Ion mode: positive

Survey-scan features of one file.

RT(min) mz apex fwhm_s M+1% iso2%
2.11 307.067 1.9e1 5 - -
2.11 184.059 4.7e1 2 - -
2.11 288.194 2.9e1 2 - -
2.12 316.140 2.3e1 4 - -
2.12 114.980 1.4e1 5 - -
2.13 201.121 1.4e1 3 - -
2.16 123.050 2.1e1 4 - -
2.19 568.106 7.4e1 4 - -
2.19 481.077 5.5e1 4 19 -
2.20 113.969 5.4e1 25 - -
2.21 141.963 5.5e1 35 - -
2.21 317.168 1.8e1 5 - -
2.23 128.955 4.6e1 15 - -
2.27 203.138 8.1e1 3 - -
2.27 296.114 6.9e1 2 - -
2.28 151.095 1.6e1 4 - -
2.28 128.954 3.8e1 8 - -
2.28 121.033 1.3e1 2 - -
2.30 158.962 7.3e1 17 - -
2.30 253.115 2.3e1 3 - -
2.30 111.022 1.5e1 3 - -
2.32 286.133 6.9e1 4 - -
2.32 186.954 2.1e1 3 - -
2.35 143.959 1.4e1 5 - -
2.35 102.019 1.4e1 7 - -
2.36 112.959 1.3e1 10 - -
2.37 314.168 2.3e1 3 - -
2.38 215.134 3.2e1 5 - -
2.39 217.153 8.4e1 3 - -
2.40 166.092 1.3e1 6 - -
2.42 321.081 5.7e1 3 - -
2.42 130.971 5.0e1 36 - -
2.42 336.025 2.6e1 3 - -
2.43 158.006 2.6e1 12 - -
2.43 322.094 1.4e1 4 - -
2.44 186.956 1.9e1 3 - -
2.46 128.958 3.6e1 5 - -
2.50 286.166 5.5e1 4 - -
2.50 116.074 3.9e1 3 - -
2.51 321.034 3.7e1 3 - -
2.51 350.987 2.4e1 2 - -
2.55 103.059 8.0e1 3 - -
2.55 166.911 5.1e1 2 - -
2.55 107.054 4.1e1 4 - -
2.55 745.316 5.8e1 2 - -
2.55 168.088 4.3e1 3 - -
2.55 434.135 4.1e1 5 - -
2.58 179.072 4.6e1 3 - -
2.59 137.063 6.0e1 3 - -
2.59 338.093 2.5e1 7 - -
2.59 395.100 1.8e1 4 - -
2.60 311.114 7.8e1 3 - -
2.60 434.142 6.9e1 5 - -
2.60 338.086 3.0e1 4 - -
2.61 206.043 2.2e1 3 - -
2.64 317.165 3.9e1 2 - -
2.65 369.990 5.5e1 3 - -
2.65 169.048 3.6e1 3 - -
2.65 155.036 3.5e1 3 - -
2.66 261.039 3.9e1 5 - -
2.66 157.134 2.1e1 5 - -
2.66 102.022 1.4e1 8 - -
2.66 130.015 1.4e1 5 - -
2.67 433.169 4.0e1 2 - -
2.67 165.056 4.0e1 3 - -
2.67 123.053 3.3e1 4 - -
2.68 123.048 2.1e1 5 - -
2.68 391.194 1.7e1 3 - -
2.71 492.115 6.5e1 2 - -
2.71 422.141 5.9e1 4 - -
2.71 242.098 7.9e1 3 - -
2.72 308.084 8.2e1 4 - -
2.73 173.128 3.9e1 3 - -
2.74 279.127 7.7e1 4 - -
2.74 130.973 4.7e1 5 - -
2.76 246.140 6.1e1 3 - -
2.77 360.195 1.9e1 4 - -
2.77 158.082 3.5e1 6 - -
2.77 405.126 3.2e1 3 - -
2.77 517.214 1.7e1 3 - -
2.77 112.082 1.5e1 5 - -
2.78 159.030 4.6e1 3 - -
2.78 254.081 1.8e1 3 - -
2.79 260.155 6.5e1 3 - -
2.82 186.955 1.8e1 4 - -
2.84 346.185 2.5e1 2 - -
2.85 259.038 7.1e1 2 - -
2.85 158.003 2.0e1 4 - -
2.86 159.030 5.2e1 5 - -
2.86 132.107 4.6e1 4 - -
2.86 231.961 1.7e1 4 - -
2.88 128.956 4.4e1 25 - -
2.88 401.176 1.6e1 4 - -
2.89 130.970 5.0e1 26 - -
2.89 186.959 2.1e1 7 - -
2.91 141.964 4.7e1 33 - -
2.91 360.196 3.2e1 3 - -
2.93 135.104 5.1e1 4 - -
2.93 113.969 5.7e1 79 - -
2.94 342.200 2.8e1 4 - -
2.95 229.151 3.5e1 6 - -
2.99 128.957 5.1e1 10 - -
3.02 146.063 2.7e1 3 - -
3.04 186.955 2.3e1 11 - -
3.04 111.023 1.8e1 14 - -
3.04 299.080 2.8e1 6 - -
3.06 700.106 2.1e1 2 - -
3.10 141.960 3.8e1 5 - -
3.10 111.027 1.8e1 4 - -
3.10 274.169 1.7e1 3 - -
3.12 757.122 8.3e1 2 - -
3.15 701.124 4.8e1 2 - -
3.15 886.154 6.1e1 4 43 -
3.16 128.957 3.6e1 9 - -
3.17 288.184 2.3e1 4 - -
3.17 116.074 1.5e1 6 - -
3.20 190.077 4.7e1 3 - -
3.20 237.082 2.9e1 3 - -
3.20 192.063 2.8e1 4 - -
3.20 209.089 2.1e1 2 - -
3.20 144.081 1.4e1 4 - -
3.21 111.024 2.0e1 9 - -
3.22 406.120 5.1e1 3 - -
3.23 441.998 1.4e1 2 - -
3.24 787.123 5.0e1 3 - -
3.24 177.057 1.4e1 3 - -
3.26 599.119 1.9e1 4 - -
3.26 130.973 5.0e1 8 - -
3.27 114.976 1.3e1 7 - -
3.28 130.970 4.9e1 33 - -
3.31 374.216 3.4e1 2 - -
3.32 302.203 1.8e1 3 - -
3.33 171.065 2.9e1 3 - -
3.33 102.016 1.7e1 3 - -
3.34 757.167 4.5e1 2 - -
3.34 447.186 2.3e1 3 - -
3.34 112.967 1.4e1 5 - -
3.36 130.011 1.5e1 7 - -
3.37 113.973 5.1e1 4 - -
3.37 599.122 5.5e1 6 - -
3.37 158.005 2.9e1 5 - -
3.38 346.215 3.0e1 3 - -
3.38 102.023 1.4e1 5 - -
3.41 236.091 2.2e1 3 - -
3.42 449.148 3.8e1 3 - -
3.42 339.093 1.6e1 5 - -
3.43 147.047 5.0e1 5 - -
3.43 444.183 3.4e1 3 - -
3.46 694.020 2.7e1 3 - -
3.47 316.203 3.4e1 3 - -
3.48 197.075 1.5e1 5 - -
3.48 169.975 1.4e1 8 - -
3.50 141.965 3.1e1 2 19 -
3.51 473.246 1.6e1 3 - -
3.51 757.139 1.4e1 3 - -
3.54 457.084 6.7e1 6 - -
3.54 356.170 1.4e1 3 - -
3.55 117.095 5.2e1 3 - -
3.55 704.156 1.5e1 2 - -
3.56 334.024 5.7e1 3 - -
3.56 262.104 2.7e1 4 - -
3.56 594.767 2.6e1 3 - -
3.59 147.046 2.0e1 4 - -
3.60 608.065 7.5e1 3 - -
3.60 680.024 3.5e1 3 - -
3.60 604.096 1.8e1 3 - -
3.61 597.102 2.8e1 3 - -
3.61 691.007 1.6e1 4 - -
3.62 141.961 3.5e1 13 - -
3.62 681.020 3.1e1 3 - -
3.64 130.167 3.7e1 4 - -
3.64 186.956 3.0e1 11 - -
3.64 102.022 1.3e1 9 - -
3.64 436.155 6.9e1 10 - -
3.66 727.153 5.8e1 4 - -
3.67 467.095 8.3e1 4 - -
3.69 128.959 4.1e1 5 - -
3.70 147.044 3.5e1 3 - -
3.71 401.137 8.3e1 3 - -
3.71 255.120 3.1e1 2 - -
3.71 655.133 2.2e1 3 - -
3.72 158.006 3.7e1 22 - -
3.75 111.987 1.4e1 5 - -
3.75 111.023 3.0e1 37 - -
3.75 667.807 2.2e1 2 - -
3.79 607.565 7.7e1 4 - -
3.79 680.025 5.0e1 7 - -
3.79 338.536 3.5e1 6 - -
3.79 683.028 2.2e1 4 - -
3.80 603.094 7.7e1 8 - -
3.80 1795.193 7.3e1 3 - -
3.80 1794.208 3.7e1 3 - -
3.80 581.671 3.4e1 4 - -
3.80 651.063 2.1e1 4 - -
3.80 1798.202 2.0e1 3 - -
3.80 1194.186 1.8e1 3 - -
3.80 1765.221 1.7e1 4 - -
3.81 681.029 5.6e1 3 - -
3.81 680.015 4.7e1 4 - -
3.81 558.205 1.4e1 4 - -
3.82 629.105 3.2e1 7 - -
3.84 177.054 2.2e1 4 - -
3.85 410.158 2.4e1 2 - -
3.86 583.599 6.5e1 4 - -
3.86 158.007 2.3e1 5 - -
3.86 564.109 5.0e1 3 - -
3.86 597.108 4.8e1 3 - -
3.86 585.129 3.5e1 4 - -
3.86 318.018 1.9e1 7 - -
3.86 596.109 1.8e1 4 - -
3.88 1198.121 3.7e1 2 111 -
3.89 659.078 1.6e1 3 - -
3.90 328.019 3.7e1 3 - -
3.90 725.038 3.1e1 5 - -
3.91 486.221 1.9e1 3 - -
3.91 773.147 1.5e1 4 - -
3.92 177.058 1.4e1 5 - -
3.92 627.109 4.8e1 4 - -
3.92 625.108 2.5e1 5 - -
3.92 669.029 1.6e1 3 - -
3.93 1243.190 4.3e1 3 - -
3.93 447.071 3.7e1 4 - -
3.94 627.121 5.4e1 5 - -
3.94 659.104 2.0e1 3 - -
3.96 757.166 6.5e1 4 - -
3.96 332.207 2.9e1 2 - -
3.97 128.954 3.1e1 5 - -
3.97 640.235 8.0e1 2 - -
3.97 641.247 2.3e1 4 - -
3.97 130.015 1.7e1 7 - -
3.98 141.963 3.8e1 4 - -
3.98 423.158 2.2e1 4 - -
3.99 158.005 3.2e1 9 - -
3.99 111.025 2.8e1 8 - -
4.01 207.139 2.4e1 3 - -
4.01 765.314 1.7e1 4 - -
4.02 113.968 4.2e1 3 - -
4.03 128.957 3.5e1 7 - -
4.03 102.019 1.5e1 6 - -
4.03 272.110 5.3e1 4 - -
4.03 403.228 1.7e1 4 - -
4.04 272.105 5.5e1 4 - -
4.04 593.071 3.5e1 5 - -
4.04 708.026 3.2e1 3 - -
4.05 618.025 7.4e1 4 - -
4.05 619.028 6.8e1 4 - -
4.05 665.029 6.2e1 3 - -
4.05 452.206 4.8e1 3 - -
4.05 1153.177 4.7e1 2 - -
4.05 330.538 3.5e1 4 - -
4.06 592.076 7.7e1 3 47 -
4.06 445.089 5.5e1 3 - -
4.06 591.572 5.2e1 4 - -
4.06 619.039 5.1e1 4 - -
4.06 659.047 3.2e1 3 59 -
4.07 1747.225 7.2e1 3 81 -
4.07 1184.114 4.7e1 3 - -
4.09 1068.016 7.6e1 2 - -
4.09 731.996 3.2e1 3 - -
4.09 435.993 2.9e1 4 - -
4.09 582.131 2.4e1 8 - -
4.10 481.955 2.8e1 3 - -
4.12 151.040 8.0e1 3 - -
4.12 481.069 2.8e1 2 - -
4.13 447.071 4.1e1 3 - -
4.13 102.021 1.9e1 5 - -
4.13 640.214 1.5e1 5 - -
4.14 589.920 1.6e1 3 - -
4.15 957.036 2.3e1 3 - -
4.16 618.024 7.3e1 5 - -
4.16 1182.117 6.9e1 4 102 -
4.16 592.078 6.1e1 3 - -
4.16 619.031 5.7e1 5 - -
4.16 1153.167 3.0e1 3 - -
4.16 1152.201 2.5e1 3 - -
4.16 659.054 1.8e1 2 - -
4.17 548.108 7.9e1 3 - -
4.17 610.217 5.9e1 4 - -
4.17 603.064 3.1e1 7 - -
4.17 445.081 2.9e1 3 - -
4.17 708.011 1.4e1 4 - -
4.19 186.957 2.4e1 7 - -
4.19 665.195 2.0e1 3 - -
4.20 159.106 4.0e1 3 - -
4.21 141.964 3.2e1 8 - -
4.21 484.210 3.1e1 3 - -
4.21 694.028 1.6e1 4 - -
4.22 617.109 4.8e1 2 - -
4.24 757.165 3.5e1 5 - -
4.25 113.971 4.3e1 14 - -
4.25 592.216 3.0e1 5 - -
4.25 112.967 1.5e1 4 - -
4.25 168.067 2.7e1 3 - -
4.26 332.103 5.3e1 3 - -
4.26 594.109 2.2e1 4 - -
4.28 598.855 6.3e1 4 - -
4.28 1211.210 5.5e1 4 61 -
4.28 633.078 5.1e1 3 - -
4.28 341.120 2.3e1 4 - -
4.29 650.045 5.1e1 3 - -
4.29 598.566 4.7e1 3 - -
4.29 1837.247 4.2e1 3 - -
4.29 619.096 4.2e1 5 - -
4.31 488.063 1.5e1 5 - -
4.32 279.163 5.2e1 3 - -
4.32 111.024 2.8e1 7 - -
4.33 577.115 3.5e1 4 - -
4.34 128.957 4.6e1 4 - -
4.34 113.967 4.3e1 11 - -
4.34 339.058 4.1e1 3 - -
4.34 186.953 2.4e1 8 - -
4.35 130.971 4.8e1 17 - -
4.36 608.911 1.8e1 4 - -
4.36 102.020 1.4e1 9 - -
4.36 154.994 1.3e1 5 - -
4.36 126.099 1.3e1 2 - -
4.37 332.204 2.2e1 3 - -
4.38 566.126 7.3e1 6 - -
4.38 536.199 5.4e1 3 - -
4.38 799.109 2.1e1 5 52 -
4.39 810.046 7.7e1 4 - -
4.39 518.185 4.5e1 4 - -
4.39 537.192 2.4e1 5 - -
4.40 664.029 3.6e1 6 - -
4.40 147.043 1.6e1 4 - -
4.41 1435.173 3.5e1 3 - -
4.41 1412.263 7.3e1 2 - -
4.42 647.115 8.2e1 3 - -
4.42 841.065 5.8e1 3 - -
4.42 1464.167 4.9e1 2 - -
4.42 1574.275 4.7e1 2 - -
4.42 785.136 4.0e1 4 - -
4.42 1271.219 2.7e1 2 - -
4.43 1302.163 6.2e1 3 96 -
4.43 630.150 3.1e1 3 - -
4.43 340.033 2.5e1 4 - -
4.43 421.042 1.8e1 5 - -
4.44 219.097 4.9e1 4 - -
4.44 663.068 3.6e1 4 - -
4.45 537.113 5.6e1 3 - -
4.46 339.053 1.6e1 6 - -
4.47 130.974 4.3e1 6 - -
4.47 209.079 2.4e1 6 - -
4.47 154.990 2.0e1 7 - -
4.47 177.054 1.5e1 11 - -
4.47 339.063 2.2e1 3 - -
4.48 611.121 7.9e1 4 - -
4.48 579.140 7.6e1 4 - -
4.48 346.220 3.5e1 3 - -
4.48 581.136 3.3e1 3 - -
4.49 737.035 7.0e1 4 - -
4.49 736.691 6.3e1 4 148 -
4.49 496.186 5.9e1 4 - -
4.49 577.124 3.8e1 4 - -
4.49 536.201 3.1e1 4 - -
4.49 772.155 2.2e1 4 - -
4.52 158.006 3.6e1 9 - -
4.52 580.140 2.9e1 3 - -
4.53 715.081 6.6e1 4 - -
4.53 716.111 2.5e1 4 - -
4.53 333.203 1.9e1 3 - -
4.54 141.964 4.3e1 9 - -
4.55 111.990 2.3e1 13 - -
4.55 358.295 1.8e1 3 - -
4.56 186.951 2.6e1 5 - -
4.57 771.979 2.5e1 2 - -
4.58 632.300 2.9e1 5 - -
4.58 102.021 1.6e1 9 - -
4.59 316.215 3.1e1 3 - -
4.60 461.744 5.3e1 2 - -
4.60 112.018 1.9e1 9 - -
4.61 581.109 3.7e1 3 - -
4.62 581.126 4.8e1 4 - -
4.62 378.082 3.3e1 2 - -
4.63 163.135 6.1e1 3 - -
4.63 611.127 3.7e1 9 - -
4.64 559.129 4.2e1 3 - -
4.65 358.122 8.3e1 4 - -
4.65 111.025 3.3e1 20 - -
4.65 158.002 3.2e1 5 - -
4.66 578.132 2.1e1 5 - -
4.66 401.125 1.4e1 6 - -
4.67 137.062 4.5e1 4 - -
4.67 596.123 3.4e1 5 - -
4.67 169.973 1.4e1 4 - -
4.68 235.177 1.4e1 3 - -
4.69 303.039 4.4e1 5 - -
4.69 625.125 4.3e1 7 - -
4.69 344.243 3.5e1 4 - -
4.69 289.984 3.2e1 4 - -
4.69 579.151 1.4e1 4 - -
4.71 465.102 5.0e1 3 - -
4.74 736.358 2.2e1 3 - -
4.75 655.145 6.8e1 4 - -
4.75 656.160 2.8e1 2 - -
4.76 102.018 1.7e1 8 - -
4.77 344.243 5.7e1 3 - -
4.77 479.091 4.3e1 4 - -
4.77 186.957 3.4e1 5 - -
4.77 130.014 2.0e1 10 - -
